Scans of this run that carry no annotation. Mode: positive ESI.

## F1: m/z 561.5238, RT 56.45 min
strong (>30%): 279.3050 561.5289
medium (5-30%): 121.0958 305.2612 309.1973 311.2836 319.2461 518.6147 543.5896 544.2327
weak (<5%): 163.1415 384.2766

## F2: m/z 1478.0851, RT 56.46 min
strong (>30%): 718.6436 720.5912 732.6847 758.6255 760.6443 776.5874
medium (5-30%): 364.1969 385.3185 392.2311 561.6016 635.5828 702.5187 733.6829 734.6770 744.6675 745.7104 746.7456 759.7131 772.6857 774.4923 775.9248 952.9292 998.7891 1419.1941
weak (<5%): 719.6462 721.7994 747.6909 941.6115 943.7820

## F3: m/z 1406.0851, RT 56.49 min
strong (>30%): 364.2102 702.5641 703.5427 704.5668 925.8373
medium (5-30%): 339.3485 340.4166 365.2961 366.3035 561.7473 562.5767 563.5747 924.7046 926.7391
weak (<5%): 390.3760 686.6696

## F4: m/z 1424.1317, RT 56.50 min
strong (>30%): 580.7958 718.7159 721.7333 732.8838 828.6295 903.6398 1365.0793 1406.3517
medium (5-30%): 541.5078 703.6423 706.6446 720.7980 887.5885 1077.8615 1312.4398 1418.6926

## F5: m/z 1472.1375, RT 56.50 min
strong (>30%): 629.5977 770.6627
medium (5-30%): 561.6547 702.5792 722.7690 723.6616 724.6876 747.5899 748.8671 749.7084 750.6176 762.7029 768.6943 769.7183 907.6864 992.6525 1111.8696 1112.9308 1439.1030
weak (<5%): 339.1040 390.3119 496.5292 720.6949 746.5034 765.8224 767.4938 897.6497 1051.9146 1099.8584 1331.3015

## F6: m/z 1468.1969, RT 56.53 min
strong (>30%): 720.6376 721.6393 746.6994 747.6553
medium (5-30%): 722.7241 734.6755 735.6783 745.8232 748.6388 760.6942 761.6678 903.6958 904.7369 929.7949 930.7284 1408.1655 1409.2803
weak (<5%): 723.7010 736.6713 762.6233

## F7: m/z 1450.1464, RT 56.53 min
strong (>30%): 706.5918 718.6682 720.8092 732.5890 744.6962 746.7383 747.6302 758.6597 1422.9496 1432.1581
medium (5-30%): 364.3643 546.5571 564.2227 604.6194 605.4692 730.4482 736.6075 745.6715 748.6237 760.9620 913.8424 929.9302 930.8271 943.5729 969.5613 970.9694 1167.4463 1318.8679 1391.2833
weak (<5%): 479.1656 578.3793 700.6624 1298.5858 1401.2596

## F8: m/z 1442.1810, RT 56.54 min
strong (>30%): 720.6523 721.6373
medium (5-30%): 722.6258 734.6522 735.6307 903.7173 904.6892
weak (<5%): 736.7086 1382.1924 1383.2175

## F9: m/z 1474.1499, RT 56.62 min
strong (>30%): 629.5923 630.6490 631.6628 746.6024 770.6717 771.5568 772.5118
medium (5-30%): 360.0057 366.3562 635.4962 669.7556 702.5487 704.4884 718.6467 722.6453 723.6400 726.0448 730.6608 735.4601 741.5878 742.6541 744.6671 747.7482 766.8063 768.5474 844.7515 850.5868 937.0172 953.7743 993.8849 1055.8854 1113.3699 1114.5031 1192.7878 1218.8969 1402.6394

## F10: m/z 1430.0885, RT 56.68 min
strong (>30%): 390.2573 688.5045 702.6896 728.5999 859.4927 1146.9301
medium (5-30%): 364.1896 697.6610 708.8571 913.0103 951.0762 1407.3383
weak (<5%): 1132.3633

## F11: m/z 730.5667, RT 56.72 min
strong (>30%): 184.0729 339.2888 340.2920 341.2953
medium (5-30%): 390.2764 391.2799 392.2810 730.5727
weak (<5%): 293.3028

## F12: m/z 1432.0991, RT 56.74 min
strong (>30%): 391.2589 703.5905 704.6316 728.6172 729.5634 730.6259 951.2013 952.7871
medium (5-30%): 340.3788 341.2203 364.2726 365.2932 390.2936 538.4962 561.6854 562.3993 563.3917 587.6371 588.5114 589.4445 685.5303 702.8920 952.1415 1304.0779
weak (<5%): 308.2585 334.2004 366.2909 392.2919 393.3363 702.0616 727.0854 1074.5209 1371.0031

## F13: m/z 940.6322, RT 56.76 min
strong (>30%): 378.0919 381.1857 491.2563 523.5098 616.1949 747.4303 840.6868 871.0132 878.3209 880.4547 881.5598 896.8208 917.5038 918.8713
medium (5-30%): 490.3908 551.9753 604.3014 758.1877 905.7361

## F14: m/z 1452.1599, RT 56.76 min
strong (>30%): 706.6611 720.6858 732.7219 746.6579 750.6195
medium (5-30%): 482.7570 564.5980 692.6746 705.7079 707.3535 721.3947 731.9158 733.7095 734.8785 747.6240 749.2809 760.7549 831.8851 915.6356 931.6504 972.9877 1091.9681 1200.3221 1364.0375 1393.2496 1433.5154
weak (<5%): 1084.1802 1263.0757

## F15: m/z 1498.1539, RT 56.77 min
strong (>30%): 1126.7678 1127.5896 1139.6594 1140.4371
medium (5-30%): 735.1365 736.8499 746.6880 760.8783 762.7932 768.7053 779.3063 796.7472 844.2188 1020.9052 1075.5793 1079.7448 1125.5417 1138.6633 1141.2871 1218.4978 1443.1665
weak (<5%): 464.3737 695.6534 709.6920 723.4702 754.4788 780.6769 920.6832 936.6620 938.7927 965.7234 1201.8733 1243.7424

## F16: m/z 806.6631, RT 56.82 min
strong (>30%): 184.0732 262.2529
medium (5-30%): 146.9820 250.2527 264.2681 280.2627 623.4458
weak (<5%): 95.0859 358.1708 359.1738

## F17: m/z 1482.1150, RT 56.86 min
strong (>30%): 720.6301 721.6189 747.6453 760.6483 761.7346
medium (5-30%): 722.5874 733.9788 734.7263 735.6838 736.8027 746.6301 748.6431 762.7065 774.7333 775.7519 943.7871 944.7197 1422.1652
weak (<5%): 749.8193 750.7119 776.5992 917.7478 918.7269 1123.5879 1423.2832

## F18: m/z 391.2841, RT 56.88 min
strong (>30%): 294.2945
medium (5-30%): 293.3518

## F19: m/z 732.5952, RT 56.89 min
strong (>30%): 634.6063
medium (5-30%): 184.1548 240.2383 286.2090 463.4279 612.7717
weak (<5%): 191.1746 308.1077 464.2648 635.2987

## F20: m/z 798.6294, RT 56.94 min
strong (>30%): 184.0207 739.6357
medium (5-30%): 185.0287 186.0173 505.5288 591.6200 657.5751 755.6263
weak (<5%): 414.2899 464.3376 504.4112 738.6439 765.6765 780.7242

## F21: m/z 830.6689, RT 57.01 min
strong (>30%): 184.1189 331.1967 465.2304 585.5703 689.8602 707.6868 757.5955 771.8693 812.5997
medium (5-30%): 490.2647 504.4966 510.2823 550.7694 563.1455 573.3885 590.4133 620.2769 647.8854 655.7210 661.4170 664.4194 801.0826 807.8206 811.6115 822.2854

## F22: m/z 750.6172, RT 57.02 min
strong (>30%): 184.0731 185.0767 186.0775
medium (5-30%): 120.9662 124.9998 164.0084 187.0811
weak (<5%): 95.0857

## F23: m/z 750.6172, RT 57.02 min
strong (>30%): 183.9975 707.5223
medium (5-30%): 184.9820 185.9742 412.3372 459.3062 609.6425 708.5065
weak (<5%): 364.2731 390.3279 587.5737 627.6608

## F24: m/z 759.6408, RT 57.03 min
strong (>30%): 184.0370
medium (5-30%): 465.5274 618.7886 741.8604 742.4812
weak (<5%): 294.3493 605.4824

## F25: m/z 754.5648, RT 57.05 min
strong (>30%): 392.2968 393.2853 394.2715 736.5702
medium (5-30%): 361.2672 362.2516 363.3087 613.5728

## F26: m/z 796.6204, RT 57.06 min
strong (>30%): 183.9948 737.5582
medium (5-30%): 613.6458 736.9344
weak (<5%): 655.8248

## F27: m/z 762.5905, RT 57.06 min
strong (>30%): 184.0371 184.8768 321.2230 358.0707 371.0615 382.0055 479.2026 497.2694 546.4655 664.7040 665.6396 719.7990 734.6183
medium (5-30%): 296.2811 324.2234 333.2778 368.2372 408.9875 476.4092 511.1797 566.1416 608.6263 740.7396 744.6171

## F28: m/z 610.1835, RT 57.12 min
strong (>30%): 221.0842 285.0094 355.0698
medium (5-30%): 149.0447 239.0948 266.9990 281.0508 299.0614 344.9764 400.9843 415.0364 418.9945
weak (<5%): 167.0553 225.0426

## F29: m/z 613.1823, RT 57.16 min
strong (>30%): 355.0699 356.0704 357.0676 358.0678
medium (5-30%): 149.0448 151.0414 221.0841 222.0843 223.0803 224.0813 239.0946 240.0948 241.0913 281.0514 282.0513 283.0478 284.0483 285.0094 286.0093 287.0065 288.0071 299.0612 300.0619 301.0592 302.0585 402.9825 403.9815 416.0371 417.0341 418.0352 421.9915 492.0544
weak (<5%): 150.0431 167.0551 401.9854 420.9914

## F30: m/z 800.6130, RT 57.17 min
strong (>30%): 184.0621 757.7068
medium (5-30%): 659.7838 677.6470 741.3700
weak (<5%): 409.2577 414.3218 469.5219 565.6094 638.0577 671.4144 758.7646 764.7089 782.2212 797.3292

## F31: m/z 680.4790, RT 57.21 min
strong (>30%): 283.2001 297.3011 309.2827 314.2080 539.6246 638.3520 662.5226 663.6342
medium (5-30%): 297.9549 429.0175 441.3272 495.5857 513.8392 630.6772 637.2053 644.9948

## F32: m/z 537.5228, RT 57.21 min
strong (>30%): 225.2495 281.3401 297.3543
medium (5-30%): 113.1347 137.0364 141.1202 151.1745 155.1434 165.0621 169.1216 183.1943 263.3131
weak (<5%): 221.0226 224.2077

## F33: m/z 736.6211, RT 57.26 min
strong (>30%): 184.0730
medium (5-30%): 146.9815 185.0768 186.0773 294.3157 295.3186 590.5598
weak (<5%): 296.3225 612.5381

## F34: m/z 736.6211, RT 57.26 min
strong (>30%): 294.3039 295.3128 590.6914 612.6060
medium (5-30%): 184.0464 185.0283 284.3048 450.2303 510.4566 537.5802 582.8431 589.9362 591.6504 611.5707 613.7142 718.4883
weak (<5%): 448.2432 693.5262

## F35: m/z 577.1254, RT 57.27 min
strong (>30%): 220.1663 220.9508 237.2259 265.2528 293.2738 321.3246 355.1500 415.2242 502.5980 546.4125 558.6868 559.5131
medium (5-30%): 123.0952 150.1331 151.0954 219.0815 223.0253 234.2009 238.2080 239.2343 247.1741 281.0616 311.9685 340.2601 419.2461 436.2891 489.0829 517.3391 518.6757 520.8408
weak (<5%): 336.3106

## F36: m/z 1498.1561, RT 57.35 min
strong (>30%): 723.9879 747.6206 748.7150 749.7289 750.6819 1124.6786
medium (5-30%): 456.5472 629.7908 655.7774 718.7081 722.4552 725.1776 732.9113 737.6370 751.6909 752.5359 760.5056 765.8082 768.5518 770.6387 775.9992 776.6145 779.0821 826.7209 856.1964 870.2015 915.8051 932.7789 933.7007 944.7377 1028.3220 1123.5461 1125.6571 1137.9655 1437.2334 1438.4266

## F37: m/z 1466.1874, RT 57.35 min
strong (>30%): 720.5908 746.5940
medium (5-30%): 721.6569 734.6234 747.6255 760.6356 903.6589 929.6818 1407.1995
weak (<5%): 718.5397 719.6355 748.6583

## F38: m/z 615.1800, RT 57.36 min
strong (>30%): 357.0655 358.0742 359.0383 360.0422
medium (5-30%): 284.1407 355.0759 356.0583 582.2111 598.2000
weak (<5%): 222.1517 223.1344 224.0702 281.9605 283.0467 373.1468 374.2229 375.1614 376.0749 494.0673 597.5577

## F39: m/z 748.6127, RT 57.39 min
strong (>30%): 183.9982
medium (5-30%): 184.9739 185.9681

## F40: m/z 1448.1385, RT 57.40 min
strong (>30%): 339.3355 364.3606 580.5923 606.6428 703.4083 720.7220 746.6279 929.8364 1289.2258
medium (5-30%): 346.3565 589.5538 605.6086 655.2942 678.5140 704.6006 721.6705 723.5189 731.7024 747.6948 760.9875 769.0874 812.3252 871.5542 927.7351 957.8500 1035.3044 1062.1517 1261.5398 1266.4839 1313.9955 1430.5604
weak (<5%): 641.4143 831.7627

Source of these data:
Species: Homo sapiens
MS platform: LTQ Orbitrap Velos
Time: 0 h
Extract: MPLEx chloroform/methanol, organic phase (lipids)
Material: cultured lung cells, lipid extract
Treatment: pandemic H1N1 influenza virus (Cal04)
Method: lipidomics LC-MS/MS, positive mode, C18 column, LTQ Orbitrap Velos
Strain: Calu-3
Project: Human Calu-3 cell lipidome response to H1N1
